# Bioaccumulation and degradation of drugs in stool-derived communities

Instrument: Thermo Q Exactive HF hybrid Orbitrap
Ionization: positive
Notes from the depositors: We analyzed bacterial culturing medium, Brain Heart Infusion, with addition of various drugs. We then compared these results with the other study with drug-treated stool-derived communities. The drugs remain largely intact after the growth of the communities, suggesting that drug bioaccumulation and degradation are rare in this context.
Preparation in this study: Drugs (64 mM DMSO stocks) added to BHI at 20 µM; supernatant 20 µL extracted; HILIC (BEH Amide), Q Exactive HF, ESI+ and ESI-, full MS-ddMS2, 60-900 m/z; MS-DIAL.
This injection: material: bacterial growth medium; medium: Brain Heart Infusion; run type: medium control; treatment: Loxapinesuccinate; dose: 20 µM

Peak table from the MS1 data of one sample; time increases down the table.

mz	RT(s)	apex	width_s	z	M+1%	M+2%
182.118	26	1.3e6	3	-	-	-
183.149	26	1.3e6	2	-	-	-
301.212	26	1.3e6	2	-	-	-
190.086	26	1.3e6	2	-	-	-
330.118	26	1.2e6	2	-	-	-
196.097	26	1.2e6	7	-	-	-
169.977	26	1.1e6	7	-	-	-
241.097	26	1.0e6	1	-	-	-
303.904	26	1.0e6	3	-	-	-
350.100	26	9.9e5	1	-	-	-
223.144	26	9.8e5	2	-	-	-
332.911	26	9.7e5	2	-	-	-
237.123	26	9.1e5	1	-	-	-
192.102	26	9.0e5	9	-	-	-
173.092	26	9.0e5	1	-	-	-
219.175	26	8.6e5	1	-	-	-
384.213	26	8.6e5	1	-	-	-
136.076	26	8.5e5	4	-	-	-
247.144	26	8.3e5	2	-	-	-
122.060	26	8.3e5	3	-	-	-
191.118	26	8.3e5	3	-	-	-
77.999	26	8.2e5	1	-	-	-
160.097	26	7.4e5	1	-	-	-
109.522	26	7.3e5	1	-	-	-
361.085	26	7.2e5	2	-	-	-
186.091	26	7.2e5	2	-	-	-
418.234	26	7.2e5	1	-	-	-
83.061	26	7.2e5	3	-	-	-
364.798	26	7.0e5	1	-	-	-
271.202	26	6.8e5	1	-	-	-
291.885	26	6.7e5	1	-	-	-
318.792	26	6.7e5	1	-	-	-
177.102	26	6.6e5	5	-	-	-
205.017	26	6.4e5	1	-	-	-
505.750	26	6.4e5	2	-	-	-
343.058	26	6.2e5	3	-	-	-
212.142	26	6.1e5	2	-	-	-
148.061	26	6.1e5	8	-	-	-
141.066	26	6.0e5	2	-	-	-
175.087	26	6.0e5	4	-	-	-
